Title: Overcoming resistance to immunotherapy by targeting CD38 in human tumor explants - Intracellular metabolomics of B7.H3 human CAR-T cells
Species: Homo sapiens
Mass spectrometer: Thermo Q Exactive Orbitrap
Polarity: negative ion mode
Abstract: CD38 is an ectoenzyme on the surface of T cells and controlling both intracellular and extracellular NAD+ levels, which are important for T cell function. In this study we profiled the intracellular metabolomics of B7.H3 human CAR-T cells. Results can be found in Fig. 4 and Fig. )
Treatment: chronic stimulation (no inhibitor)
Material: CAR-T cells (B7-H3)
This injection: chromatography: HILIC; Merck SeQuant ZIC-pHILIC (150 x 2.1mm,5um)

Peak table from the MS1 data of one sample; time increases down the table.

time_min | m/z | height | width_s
3.51 | 173.046 | 4.4e5 | 5
3.51 | 216.088 | 4.4e5 | 11
3.51 | 178.062 | 4.3e5 | 5
3.51 | 92.025 | 4.2e5 | 5
3.51 | 186.078 | 4.0e5 | 5
3.51 | 139.076 | 4.0e5 | 13
3.51 | 176.046 | 3.8e5 | 5
3.51 | 172.062 | 3.7e5 | 5
3.51 | 99.020 | 3.7e5 | 7
3.51 | 214.073 | 3.6e5 | 5
3.51 | 146.036 | 3.6e5 | 6
3.51 | 168.030 | 3.5e5 | 20
3.51 | 96.009 | 3.3e5 | 6
3.51 | 173.957 | 3.3e5 | 5
3.51 | 201.078 | 3.3e5 | 6
3.51 | 135.020 | 3.2e5 | 5
3.51 | 162.031 | 3.2e5 | 5
3.51 | 153.030 | 3.2e5 | 5
3.51 | 120.020 | 3.2e5 | 5
3.51 | 173.083 | 3.1e5 | 8
3.51 | 198.078 | 3.0e5 | 6
3.51 | 184.061 | 2.9e5 | 41
3.51 | 146.072 | 2.9e5 | 7
3.51 | 188.057 | 2.9e5 | 5
3.51 | 112.040 | 2.8e5 | 5
3.51 | 194.939 | 2.6e5 | 5
3.51 | 114.019 | 2.6e5 | 5
3.51 | 144.056 | 2.6e5 | 7
3.51 | 180.077 | 2.6e5 | 5
3.51 | 203.057 | 2.6e5 | 7
3.51 | 194.057 | 2.5e5 | 5
3.51 | 228.088 | 2.4e5 | 8
3.51 | 189.040 | 2.3e5 | 20
3.51 | 139.015 | 2.3e5 | 6
3.51 | 225.089 | 2.3e5 | 5
3.51 | 208.072 | 2.3e5 | 9
3.51 | 192.041 | 2.1e5 | 5
3.51 | 229.083 | 2.1e5 | 5
3.51 | 241.083 | 2.0e5 | 6
3.51 | 94.030 | 2.0e5 | 5
3.51 | 190.062 | 2.0e5 | 8
3.51 | 270.061 | 1.9e5 | 22
3.51 | 174.067 | 1.9e5 | 8
3.51 | 72.993 | 1.9e5 | 5
3.51 | 210.078 | 1.8e5 | 8
3.51 | 255.099 | 1.8e5 | 6
3.51 | 199.062 | 1.8e5 | 6
3.51 | 142.014 | 1.5e5 | 11
3.51 | 206.057 | 1.5e5 | 5
3.51 | 203.067 | 1.5e5 | 18
3.53 | 199.072 | 1.6e5 | 21
3.53 | 300.035 | 1.6e5 | 20
3.55 | 194.065 | 1.8e5 | 32
3.61 | 284.041 | 9.6e5 | 19
3.61 | 203.019 | 3.9e5 | 18
3.61 | 211.036 | 1.6e5 | 22
3.63 | 87.045 | 6.7e5 | 21
3.63 | 313.056 | 2.5e5 | 28
3.63 | 355.067 | 2.5e5 | 27
3.64 | 126.019 | 4.6e5 | 19
3.64 | 221.030 | 4.2e5 | 34
3.64 | 299.040 | 3.7e5 | 22
3.64 | 325.020 | 2.6e5 | 15
3.64 | 183.041 | 1.7e5 | 27
3.66 | 137.035 | 1.1e6 | 23
3.66 | 225.051 | 6.7e5 | 28
3.66 | 200.056 | 3.0e5 | 33
3.66 | 124.003 | 2.1e5 | 5
3.66 | 125.072 | 1.5e5 | 26
3.68 | 132.056 | 1.4e6 | 5
3.68 | 145.052 | 1.2e6 | 5
3.68 | 121.052 | 7.7e5 | 5
3.68 | 171.067 | 7.7e5 | 5
3.68 | 157.052 | 7.3e5 | 5
3.68 | 118.041 | 6.7e5 | 5
3.68 | 148.051 | 6.2e5 | 5
3.68 | 163.062 | 6.1e5 | 5
3.68 | 130.041 | 5.9e5 | 5
3.68 | 133.052 | 5.3e5 | 5
3.68 | 159.067 | 4.6e5 | 5
3.68 | 175.062 | 4.4e5 | 5
3.68 | 147.067 | 3.9e5 | 5
3.68 | 189.078 | 3.5e5 | 5
3.68 | 186.078 | 3.5e5 | 5
3.68 | 162.067 | 3.4e5 | 5
3.68 | 198.078 | 2.9e5 | 5
3.68 | 172.062 | 2.8e5 | 5
3.68 | 208.072 | 2.7e5 | 6
3.68 | 216.088 | 2.4e5 | 10
3.68 | 173.083 | 2.4e5 | 5
3.68 | 225.089 | 2.3e5 | 5
3.68 | 202.073 | 2.3e5 | 6
3.68 | 210.078 | 2.3e5 | 8
3.68 | 177.078 | 2.3e5 | 8
3.68 | 185.082 | 2.1e5 | 6
3.68 | 144.056 | 2.1e5 | 5
3.70 | 111.056 | 3.6e5 | 24
3.70 | 420.991 | 2.9e5 | 24
3.72 | 130.022 | 1.1e6 | 5
3.72 | 315.045 | 5.1e5 | 15
3.72 | 393.023 | 2.3e5 | 16
3.74 | 99.008 | 1.3e6 | 6
3.78 | 154.014 | 1.2e6 | 22
3.78 | 359.042 | 4.5e5 | 10
3.78 | 124.004 | 3.4e5 | 8
3.78 | 83.014 | 3.3e5 | 12
3.78 | 267.031 | 2.5e5 | 8
3.78 | 251.912 | 2.2e5 | 10
3.78 | 232.992 | 1.7e5 | 9
3.78 | 251.003 | 1.6e5 | 10
3.80 | 73.029 | 1.0e6 | 12
3.80 | 115.003 | 7.9e5 | 24
3.80 | 87.008 | 5.8e5 | 14
3.80 | 133.991 | 2.9e5 | 13
3.80 | 310.970 | 1.5e5 | 12
3.82 | 339.083 | 1.9e5 | 52
3.86 | 227.067 | 9.4e5 | 35
3.86 | 336.083 | 2.4e5 | 28
3.86 | 341.015 | 1.9e5 | 15
3.88 | 132.056 | 1.2e6 | 5
3.88 | 232.924 | 8.1e5 | 5
3.88 | 121.052 | 7.2e5 | 5
3.88 | 148.051 | 6.8e5 | 5
3.88 | 163.062 | 6.6e5 | 5
3.88 | 247.045 | 4.8e5 | 27
3.88 | 133.052 | 4.8e5 | 5
3.88 | 153.030 | 4.6e5 | 21
3.88 | 171.067 | 4.4e5 | 5
3.88 | 175.062 | 4.1e5 | 5
3.88 | 130.041 | 3.2e5 | 5
3.88 | 189.078 | 2.9e5 | 5
3.88 | 186.078 | 2.5e5 | 5
3.90 | 228.051 | 1.1e6 | 23
3.92 | 185.009 | 9.9e5 | 17
3.92 | 194.049 | 7.9e5 | 23
3.92 | 204.051 | 3.9e5 | 26
3.92 | 239.019 | 1.6e5 | 24
3.94 | 224.019 | 4.4e5 | 15
3.94 | 213.051 | 3.3e5 | 21
3.96 | 255.051 | 1.6e5 | 27
3.97 | 277.056 | 2.7e5 | 21
3.99 | 170.065 | 2.0e5 | 31
4.01 | 194.045 | 6.3e5 | 23
4.01 | 258.061 | 4.1e5 | 49
4.03 | 241.046 | 5.2e5 | 28
4.05 | 132.056 | 9.6e5 | 3
4.05 | 145.052 | 7.1e5 | 5
4.05 | 131.036 | 6.6e5 | 8
4.05 | 133.052 | 5.4e5 | 5
4.05 | 171.067 | 5.3e5 | 5
4.05 | 157.052 | 4.5e5 | 5
4.05 | 118.041 | 4.0e5 | 5
4.05 | 159.067 | 3.9e5 | 5
4.05 | 130.041 | 3.7e5 | 5
4.05 | 125.035 | 3.7e5 | 17
4.05 | 147.067 | 3.1e5 | 6
4.05 | 192.033 | 3.0e5 | 26
4.05 | 186.078 | 2.6e5 | 6
4.05 | 160.051 | 2.6e5 | 6
4.05 | 111.020 | 2.6e5 | 19
4.05 | 187.062 | 2.4e5 | 6
4.05 | 214.072 | 2.4e5 | 6
4.05 | 198.078 | 2.1e5 | 5
4.05 | 279.098 | 1.9e5 | 19
4.05 | 241.083 | 1.8e5 | 8
4.05 | 210.078 | 1.6e5 | 7
4.05 | 146.072 | 1.5e5 | 6
4.05 | 323.088 | 1.5e5 | 21
4.05 | 174.067 | 1.5e5 | 8
4.07 | 139.051 | 8.4e5 | 29
4.07 | 232.924 | 7.8e5 | 5
4.07 | 148.051 | 7.6e5 | 3
4.07 | 122.036 | 6.8e5 | 6
4.07 | 121.052 | 6.6e5 | 3
4.07 | 134.036 | 6.1e5 | 6
4.07 | 163.062 | 6.0e5 | 3
4.07 | 136.051 | 5.4e5 | 5
4.07 | 133.040 | 5.1e5 | 36
4.07 | 175.062 | 3.9e5 | 3
4.07 | 123.020 | 3.0e5 | 7
4.07 | 150.067 | 2.9e5 | 6
4.07 | 162.067 | 2.7e5 | 6
4.07 | 164.046 | 2.7e5 | 8
4.07 | 107.025 | 2.6e5 | 8
4.07 | 166.062 | 2.5e5 | 6
4.07 | 108.020 | 2.4e5 | 6
4.07 | 177.078 | 2.4e5 | 8
4.07 | 202.073 | 2.3e5 | 6
4.07 | 149.046 | 2.3e5 | 10
4.07 | 150.031 | 2.0e5 | 6
4.07 | 178.062 | 1.9e5 | 6
4.07 | 191.057 | 1.9e5 | 7
4.07 | 203.057 | 1.9e5 | 8
4.07 | 108.056 | 1.5e5 | 10
4.11 | 124.059 | 1.2e6 | 34
4.11 | 170.045 | 1.0e6 | 29
4.11 | 115.040 | 6.5e5 | 27
4.11 | 167.046 | 4.6e5 | 41
4.11 | 198.040 | 4.4e5 | 29
4.11 | 597.168 | 3.2e5 | 20
